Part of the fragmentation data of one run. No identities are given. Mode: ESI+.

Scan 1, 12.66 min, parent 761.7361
|MZ|Height|
|-----|-----|
|109.113|0.11|
|124.104|0.10|
|133.108|0.15|
|150.126|0.11|
|166.112|0.12|
|169.817|0.11|
|174.181|0.11|
|184.102|1.00|
|228.208|0.13|
|235.239|0.11|
|301.181|0.11|
|482.345|0.12|
|522.674|0.20|
|523.692|0.18|
|540.693|0.13|
|708.382|0.12|
|749.740|0.11|
|759.667|0.18|
|759.728|0.43|
|759.765|0.15|
|759.964|0.11|
|761.731|0.46|

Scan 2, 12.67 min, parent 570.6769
|MZ|Height|
|-----|-----|
|101.083|0.06|
|104.092|0.05|
|111.139|0.07|
|122.110|0.06|
|250.226|0.07|
|259.298|0.06|
|278.101|0.06|
|283.331|0.25|
|284.353|0.08|
|285.321|0.06|
|305.370|0.08|
|311.365|1.00|
|312.372|0.40|
|313.368|0.08|
|388.425|0.11|
|389.441|0.06|
|402.436|0.06|
|408.288|0.06|
|523.835|0.06|
|530.653|0.11|
|568.714|0.09|
|570.683|0.21|

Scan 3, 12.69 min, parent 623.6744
|MZ|Height|
|-----|-----|
|123.128|0.06|
|124.091|0.05|
|139.092|0.06|
|252.294|0.21|
|254.305|0.15|
|264.291|1.00|
|265.296|0.18|
|267.305|0.05|
|282.304|0.17|
|282.340|0.25|
|283.309|0.10|
|292.319|0.05|
|340.384|0.07|
|343.314|0.06|
|359.399|0.05|
|508.619|0.06|
|510.599|0.11|
|511.419|0.06|
|520.629|0.08|
|604.645|0.10|
|620.624|0.06|
|621.627|0.06|

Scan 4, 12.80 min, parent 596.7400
|MZ|Height|
|-----|-----|
|122.108|0.16|
|127.096|0.13|
|162.074|0.15|
|243.119|0.15|
|270.328|0.14|
|282.347|0.14|
|284.344|0.13|
|301.233|0.16|
|309.172|0.16|
|311.351|1.00|
|312.342|0.26|
|328.408|0.16|
|339.378|0.14|
|457.278|0.18|
|492.734|0.16|
|524.668|0.18|
|536.690|0.15|
|538.695|0.18|
|558.639|0.18|
|558.712|0.15|
|593.752|0.25|
|596.748|0.15|

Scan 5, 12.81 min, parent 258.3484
|MZ|Height|
|-----|-----|
|86.995|0.10|
|94.089|0.13|
|128.101|0.12|
|130.100|0.11|
|131.084|0.14|
|133.115|0.11|
|134.108|0.11|
|146.102|0.14|
|147.110|0.15|
|161.130|0.12|
|169.136|0.11|
|174.099|0.11|
|174.173|0.11|
|175.110|1.00|
|176.118|0.31|
|183.140|0.10|
|186.103|0.24|
|186.144|0.17|
|188.119|0.22|
|189.120|0.13|
|227.188|0.16|
|242.213|0.13|

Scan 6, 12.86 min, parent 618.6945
|MZ|Height|
|-----|-----|
|102.109|0.13|
|111.133|0.19|
|146.927|0.16|
|153.148|0.12|
|207.053|0.14|
|252.301|0.13|
|264.310|1.00|
|270.309|0.13|
|282.327|0.39|
|284.344|0.16|
|301.220|0.15|
|336.371|0.12|
|340.415|0.12|
|351.247|0.15|
|353.407|0.16|
|353.942|0.14|
|492.654|0.15|
|571.582|0.14|
|615.657|0.17|
|616.661|0.23|
|616.769|0.12|
|618.697|0.43|

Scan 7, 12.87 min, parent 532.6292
|MZ|Height|
|-----|-----|
|111.133|0.39|
|124.114|0.47|
|135.027|0.37|
|147.098|0.37|
|167.116|0.38|
|274.268|0.36|
|275.154|0.48|
|279.205|0.41|
|284.347|0.53|
|325.221|0.36|
|333.987|0.47|
|337.236|0.43|
|400.809|0.36|
|462.366|0.38|
|506.708|0.44|
|514.565|0.39|
|529.110|0.43|
|530.446|0.81|
|530.519|0.36|
|530.569|0.41|
|530.609|0.56|
|532.630|1.00|

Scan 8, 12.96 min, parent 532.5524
|MZ|Height|
|-----|-----|
|111.095|0.20|
|113.133|0.21|
|124.086|0.23|
|134.089|0.23|
|137.130|0.22|
|149.135|0.34|
|150.071|0.21|
|163.109|0.25|
|165.100|0.25|
|256.275|0.21|
|261.119|0.33|
|270.312|0.21|
|270.337|0.27|
|280.287|0.25|
|284.302|0.47|
|352.186|0.31|
|375.293|0.22|
|377.268|0.33|
|465.293|0.37|
|494.584|0.25|
|530.421|0.21|
|532.549|1.00|

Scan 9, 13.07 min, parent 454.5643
|MZ|Height|
|-----|-----|
|93.027|0.10|
|121.077|0.11|
|164.975|0.09|
|184.232|0.10|
|198.246|0.30|
|199.252|0.16|
|202.246|0.15|
|203.241|0.16|
|226.286|0.72|
|227.290|0.23|
|228.289|0.09|
|230.281|0.36|
|231.286|0.23|
|240.301|0.12|
|254.320|1.00|
|255.320|0.17|
|258.147|0.09|
|258.315|0.41|
|259.316|0.12|
|286.351|0.20|
|409.937|0.09|
|452.538|0.10|

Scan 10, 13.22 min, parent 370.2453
|MZ|Height|
|-----|-----|
|114.087|0.08|
|123.972|0.10|
|124.086|1.00|
|125.081|0.16|
|148.087|0.14|
|149.055|0.09|
|150.096|0.10|
|166.096|0.10|
|168.973|0.09|
|186.912|0.09|
|190.100|0.08|
|191.135|0.10|
|196.105|0.09|
|206.146|0.08|
|213.111|0.15|
|216.975|0.08|
|231.131|0.08|
|254.126|0.08|
|255.145|0.08|
|271.170|0.09|
|272.133|0.08|
|310.194|0.10|

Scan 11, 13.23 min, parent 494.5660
|MZ|Height|
|-----|-----|
|124.094|0.03|
|140.064|0.07|
|180.913|0.03|
|184.073|0.03|
|224.019|0.03|
|229.138|0.03|
|238.082|0.04|
|238.251|0.03|
|242.286|0.03|
|242.949|0.04|
|262.310|0.03|
|264.274|0.04|
|275.085|0.03|
|283.041|0.03|
|283.215|0.04|
|331.151|0.04|
|352.665|0.04|
|355.305|0.03|
|375.876|0.03|
|410.796|0.03|
|466.247|0.03|
|494.565|1.00|

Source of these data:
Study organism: Pseudomonas aeruginosa group
Instrument: maXis
Study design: Sputum samples from people with cystic fibrosis, healthy controls and a control group were grown in artificial media mimicking the CF lung at different pH values. The design tests how medium pH affects the metabolome of the resulting cultures. Raw sputum samples are also included.
This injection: setting: pH 7; material: sputum culture in artificial CF medium
Title: WinCF pH Experiments
MassIVE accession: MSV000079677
